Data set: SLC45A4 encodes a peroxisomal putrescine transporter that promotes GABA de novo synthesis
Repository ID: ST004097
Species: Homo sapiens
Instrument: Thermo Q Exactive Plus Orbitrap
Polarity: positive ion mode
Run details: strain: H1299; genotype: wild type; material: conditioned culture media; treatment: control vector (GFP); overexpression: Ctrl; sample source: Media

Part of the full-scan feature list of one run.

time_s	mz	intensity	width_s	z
183	567.942	1.4e5	2	-
183	574.913	1.3e5	1	-
183	478.860	1.2e5	2	-
183	577.872	1.2e5	1	-
183	573.912	1.1e5	2	-
183	586.964	1.1e5	1	-
183	512.896	1.0e5	2	-
183	617.887	6.9e4	1	-
183	496.305	5.8e4	6	-
183	369.224	5.3e4	38	-
183	600.923	4.8e4	1	-
183	214.988	3.2e5	2	-
183	337.105	2.1e5	92	1
183	365.136	1.8e5	92	1
183	540.891	1.5e5	2	-
183	201.074	1.0e5	64	-
183	668.823	9.3e4	2	-
183	610.932	7.5e4	1	-
183	158.118	5.4e4	53	-
184	232.023	7.1e4	68	-
184	179.118	4.8e4	61	-
184	82.946	6.3e4	11	-
184	216.940	4.8e4	5	-
185	153.091	5.5e4	9	-
186	198.011	2.0e5	31	-
186	214.943	9.1e4	5	-
186	95.025	4.9e4	63	-
186	180.873	4.9e4	3	-
187	591.938	1.0e5	2	-
187	720.020	9.1e4	6	-
187	495.869	7.4e4	2	-
187	610.932	7.3e4	2	-
187	233.100	6.7e4	7	-
187	668.823	6.7e4	2	-
187	228.196	5.7e4	69	-
187	619.883	2.2e5	2	-
187	550.915	1.7e5	3	-
187	612.943	1.6e5	2	1
187	593.938	1.2e5	2	-
187	574.913	1.2e5	3	-
187	140.046	8.5e4	26	-
187	512.896	6.9e4	2	-
187	243.064	6.3e4	10	-
187	533.888	5.8e4	2	-
187	714.028	4.8e4	4	-
187	178.108	4.8e4	44	-
187	185.129	4.8e4	39	-
187	203.068	2.9e5	8	-
187	116.046	1.3e5	9	-
187	716.025	8.3e4	8	-
187	115.062	6.3e4	44	-
187	722.017	5.8e4	8	-
187	328.212	5.5e4	24	-
188	144.041	3.2e5	23	-
188	323.197	5.0e4	44	-
188	249.073	1.8e5	23	-
188	158.067	5.3e4	20	-
188	232.066	4.8e4	13	-
188	217.980	9.0e4	32	-
188	528.181	5.0e4	10	-
189	232.047	9.7e4	41	-
189	141.041	2.0e5	23	-
191	588.959	4.1e5	2	1
191	595.934	3.7e5	2	1
191	214.988	2.0e5	2	-
191	591.938	1.7e5	1	-
191	550.915	1.5e5	2	-
191	574.913	1.2e5	1	-
191	567.942	1.1e5	2	-
191	612.943	1.0e5	1	-
191	478.861	9.6e4	2	-
191	619.882	9.4e4	2	-
191	593.938	9.1e4	1	-
191	499.057	7.3e4	4	-
191	495.869	6.9e4	2	-
191	256.264	6.8e4	30	-
191	512.896	6.5e4	1	-
191	586.964	6.4e4	2	-
191	710.071	5.8e4	13	-
191	169.127	5.2e4	53	-
191	501.054	5.1e4	13	-
191	174.957	1.0e5	34	-
191	554.058	7.1e4	17	1
191	100.051	6.6e4	112	-
191	223.046	6.4e4	22	-
191	610.932	6.2e4	1	-
191	668.823	5.9e4	1	-
191	497.061	5.4e4	1	-
191	253.128	5.0e4	23	-
192	211.118	5.7e4	12	-
192	551.062	5.2e4	15	-
193	342.045	5.6e4	14	-
193	338.051	1.5e5	17	-
194	340.048	1.3e5	18	-
194	228.098	5.4e4	9	-
194	714.065	1.3e5	16	-
194	336.053	8.1e4	16	-
194	252.171	5.4e4	18	-
194	552.061	7.9e4	16	-
195	535.884	4.0e5	2	1
195	597.913	3.6e5	2	1
195	576.911	3.5e5	2	1
195	614.940	3.4e5	2	1
195	588.959	3.1e5	2	-
195	595.934	2.9e5	2	1
195	719.059	2.0e5	19	-
195	550.915	1.3e5	2	-
195	446.054	1.2e5	18	-
195	707.076	1.1e5	19	-
195	574.913	9.3e4	1	-
195	444.057	9.2e4	18	-
195	591.938	8.7e4	1	-
195	619.883	8.5e4	2	-
195	612.943	7.3e4	2	-
195	593.937	6.8e4	2	-
195	573.912	5.8e4	2	-
195	586.964	5.7e4	2	-
195	512.896	5.1e4	1	-
195	214.988	1.9e5	4	-
195	478.862	7.7e4	2	-
195	721.055	7.0e4	19	-
195	668.823	5.7e4	2	-
195	495.869	5.4e4	1	-
196	448.051	6.1e4	18	-
197	391.054	4.8e4	18	-
197	150.113	1.6e5	21	-
199	305.158	5.8e4	30	-
199	533.886	9.0e4	2	-
199	497.060	5.3e4	11	-
200	591.938	2.2e5	2	-
200	574.913	2.0e5	2	1
200	550.915	1.8e5	3	-
200	567.942	1.5e5	3	-
200	593.938	1.3e5	2	-
200	573.912	1.1e5	2	-
200	512.896	9.5e4	2	-
200	610.932	9.1e4	2	-
200	586.964	8.9e4	2	-
200	495.869	7.4e4	2	-
200	556.886	5.4e4	2	-
200	668.823	6.9e4	2	-
202	210.080	2.4e5	15	-
202	138.030	1.9e5	23	-
203	222.149	5.0e4	6	-
203	574.938	6.9e4	2	-
203	570.940	3.2e5	2	-
203	615.942	1.5e5	3	-
203	158.056	8.5e4	25	-
203	556.886	5.8e4	2	-
203	232.066	5.1e4	8	-
204	722.017	5.0e4	11	-
204	215.984	1.8e5	35	-
204	198.063	6.2e4	10	-
204	251.041	5.6e4	18	-
204	179.057	5.4e4	26	-
205	139.062	1.1e5	24	-
205	718.023	1.1e5	26	-
205	184.036	5.2e4	20	-
205	204.052	4.0e5	23	-
205	221.079	1.8e5	11	-
205	250.058	1.1e5	22	-
205	113.035	7.5e4	25	-
205	222.062	7.0e4	12	-
205	344.207	5.2e4	23	-
205	211.985	4.9e4	27	-
206	152.057	1.2e5	5	-
206	241.095	8.4e4	13	-
206	120.056	5.2e4	85	-
206	194.010	5.1e4	26	-
206	118.062	4.8e4	20	-
206	137.046	3.1e5	10	-
206	156.984	1.4e5	31	-
206	183.052	1.3e5	12	-
206	143.057	9.7e4	26	-
206	235.118	4.9e4	23	-
206	284.295	8.1e4	10	-
207	214.988	2.9e5	3	-
207	619.883	2.3e5	2	1
207	550.916	1.8e5	2	-
207	612.943	1.4e5	2	1
207	567.943	1.3e5	2	-
207	274.202	1.3e5	9	-
207	574.914	1.2e5	2	-
207	593.938	1.1e5	2	-
207	573.912	8.7e4	2	-
207	668.823	7.4e4	1	-
207	512.896	6.6e4	2	-
207	577.872	6.3e4	2	-
207	130.061	6.1e4	38	-
207	243.064	5.5e4	24	-
207	182.068	1.3e5	13	-
207	297.218	1.3e5	18	-
207	188.128	6.7e4	11	-
207	157.076	6.5e4	7	-
207	234.170	5.2e4	38	-
207	178.073	4.9e4	26	-
207	130.065	4.7e4	2	-
208	188.071	3.6e5	12	-
208	129.077	1.4e5	19	-
208	189.074	8.8e4	7	-
208	111.067	5.8e4	38	-
210	214.943	8.5e4	12	-
210	216.940	6.1e4	10	-
210	153.091	6.0e4	14	-
210	187.058	4.9e4	13	-
210	80.949	2.0e5	15	-
210	206.101	1.4e5	11	-
210	178.986	6.0e4	21	-
210	219.110	5.1e4	18	-
211	231.084	1.3e5	32	-
211	403.102	5.2e4	11	-
211	574.913	2.5e5	2	-
211	591.938	2.5e5	2	-
211	586.964	1.5e5	2	-
211	668.823	1.2e5	2	-
211	495.869	1.1e5	2	-
211	617.888	1.0e5	2	-
211	179.118	5.0e4	31	-
212	214.988	3.6e5	3	-
212	550.915	3.3e5	2	-
212	612.942	2.9e5	2	1
212	567.942	2.3e5	2	-
212	593.938	2.1e5	2	-
212	478.861	1.8e5	2	1
212	540.891	1.8e5	2	-
212	577.872	1.3e5	2	-
212	533.888	1.2e5	2	-
212	610.931	8.6e4	2	-
212	628.383	8.4e4	4	-
212	596.915	8.3e4	2	-
212	828.678	5.7e4	1	-
212	930.709	5.5e4	1	-
212	368.265	4.9e4	4	-
212	215.126	3.2e5	37	1
212	256.014	1.8e5	3	-
212	573.912	1.7e5	2	-
212	201.074	1.2e5	30	-
212	512.896	1.2e5	2	-
212	685.849	9.4e4	2	-
212	556.887	8.6e4	2	-
212	657.945	7.6e4	2	-
212	672.409	5.2e4	3	-
212	496.304	5.2e4	6	-
212	338.108	5.1e4	25	-
212	357.283	4.9e4	12	-
212	275.110	7.0e4	41	-
213	156.102	4.7e4	52	-
213	232.023	7.2e4	44	-
214	82.946	6.5e4	19	-
215	291.253	4.8e4	7	-
216	214.988	4.1e5	3	-
216	574.913	2.9e5	2	1
216	567.942	2.8e5	2	-
216	591.939	2.5e5	2	-
216	256.014	1.8e5	3	-
216	512.896	1.7e5	2	-
216	495.869	1.6e5	2	-
216	577.872	1.6e5	2	-
216	617.887	1.5e5	2	-
216	533.887	1.2e5	2	-
216	610.930	1.0e5	2	-
216	596.916	9.6e4	2	-
216	203.996	8.8e4	25	-
216	685.849	8.3e4	2	-
216	600.923	7.7e4	2	-
216	583.896	6.6e4	2	-
216	616.918	6.5e4	1	-
216	930.708	6.3e4	1	-
216	553.896	5.6e4	1	-
216	474.292	5.6e4	19	-
216	550.916	3.3e5	2	1
216	593.938	3.1e5	2	-
216	540.891	2.5e5	2	-
216	478.861	2.3e5	2	-
216	573.912	2.0e5	2	-
216	586.964	1.9e5	2	-
216	657.945	1.5e5	2	-
216	668.823	1.4e5	2	-
216	556.886	1.3e5	2	-
216	564.891	6.9e4	2	-
216	631.966	6.2e4	2	-
216	268.212	5.4e4	19	-
217	342.239	5.3e4	24	-
218	135.115	8.2e4	8	-
219	130.098	6.3e4	9	-
220	550.916	3.5e5	2	1
220	540.891	3.2e5	2	1
220	593.938	3.0e5	2	1
220	574.913	2.9e5	2	-
220	567.942	2.6e5	2	-
220	478.861	2.4e5	2	-
220	591.939	2.2e5	2	-
220	577.872	2.0e5	2	-
220	495.869	1.8e5	2	-
220	668.823	1.8e5	2	-
220	586.964	1.7e5	2	-
220	617.887	1.4e5	2	-
220	600.923	1.2e5	2	-
220	242.023	1.1e5	3	-
220	596.915	1.0e5	2	-
220	583.896	1.0e5	2	-
220	523.863	8.3e4	1	-
220	610.930	7.8e4	1	-
220	930.709	6.2e4	1	-
220	183.062	5.9e4	31	-
220	672.408	5.2e4	4	-
220	304.285	4.8e4	17	-
220	214.988	4.1e5	3	-
220	573.912	2.2e5	2	-
220	256.014	1.7e5	3	-
220	512.896	1.7e5	2	-
220	657.945	1.7e5	2	-
220	533.888	1.3e5	2	-
220	556.887	1.1e5	2	-
220	685.849	8.3e4	2	-
220	564.891	7.8e4	2	-
220	828.677	7.3e4	1	-
220	197.122	5.1e4	28	-
221	656.949	6.5e4	1	-
221	564.360	5.3e4	5	-
221	309.218	5.3e4	59	-
223	138.055	1.1e5	11	-
223	103.055	1.1e5	12	-
223	118.066	8.3e4	37	-
223	82.946	4.9e4	7	-
224	151.197	5.6e4	11	-
224	610.933	1.1e5	2	-
224	216.028	7.5e4	29	-
224	593.905	6.2e4	2	-
228	403.102	5.6e4	14	-
228	139.988	3.0e5	34	-
228	556.886	1.8e5	2	-
228	631.966	8.8e4	2	-
228	482.406	6.3e4	102	-
228	635.857	6.3e4	2	-
228	568.897	6.0e4	2	-
228	169.127	5.1e4	28	-
228	548.365	4.8e4	4	-
229	567.942	3.9e5	2	1
229	478.861	3.5e5	2	1
229	574.913	3.3e5	2	1
229	586.964	3.1e5	2	1
229	495.869	3.0e5	2	-
229	591.939	2.9e5	2	1
229	657.945	2.8e5	2	-
229	573.912	2.8e5	2	-
229	617.887	2.8e5	2	-
229	668.823	2.4e5	2	1
229	533.888	1.8e5	2	-
229	583.896	1.7e5	2	-
229	600.923	1.6e5	2	-
229	596.916	1.6e5	2	-
229	685.849	1.4e5	2	-
229	828.678	1.3e5	2	-
229	930.709	1.2e5	2	-
229	616.917	1.2e5	2	-
229	523.863	1.1e5	2	-
229	564.890	1.0e5	2	-
229	204.994	1.0e5	31	-
229	529.922	7.2e4	2	-
229	184.046	6.6e4	38	-
229	517.851	6.5e4	2	-
229	280.954	5.9e4	12	-
229	799.765	5.1e4	2	-
229	666.827	4.9e4	2	-
229	577.872	2.8e5	2	-
229	512.896	2.7e5	2	-
229	256.014	2.1e5	3	-
229	181.015	1.3e5	36	-
229	345.931	8.1e4	2	-
229	656.949	7.5e4	2	-
229	146.981	7.4e4	75	-
229	201.997	6.9e4	35	-
229	304.903	6.4e4	2	-
229	240.181	6.3e4	42	-
229	476.864	5.1e4	2	-
229	389.258	4.9e4	5	-
229	267.172	5.0e4	12	-
229	202.994	3.5e5	33	-
230	180.979	5.8e4	24	-
231	146.019	5.1e4	17	-
231	200.034	1.2e5	26	-
231	239.978	1.1e5	23	-
233	222.005	2.1e5	21	-
233	151.197	6.4e4	4	-
233	184.057	5.1e4	25	-
233	147.169	5.1e4	3	-
233	242.053	4.8e4	11	-
233	166.055	4.8e4	30	-
233	104.993	4.1e5	29	-
233	213.160	4.8e4	8	-
234	258.030	5.5e4	5	-
234	357.283	4.8e4	14	-
234	574.913	3.5e5	2	1
234	512.896	3.2e5	2	-
234	591.939	2.9e5	2	1
234	586.964	2.8e5	2	-
234	495.869	2.7e5	2	-
234	533.888	2.0e5	2	-
234	828.678	1.8e5	1	-
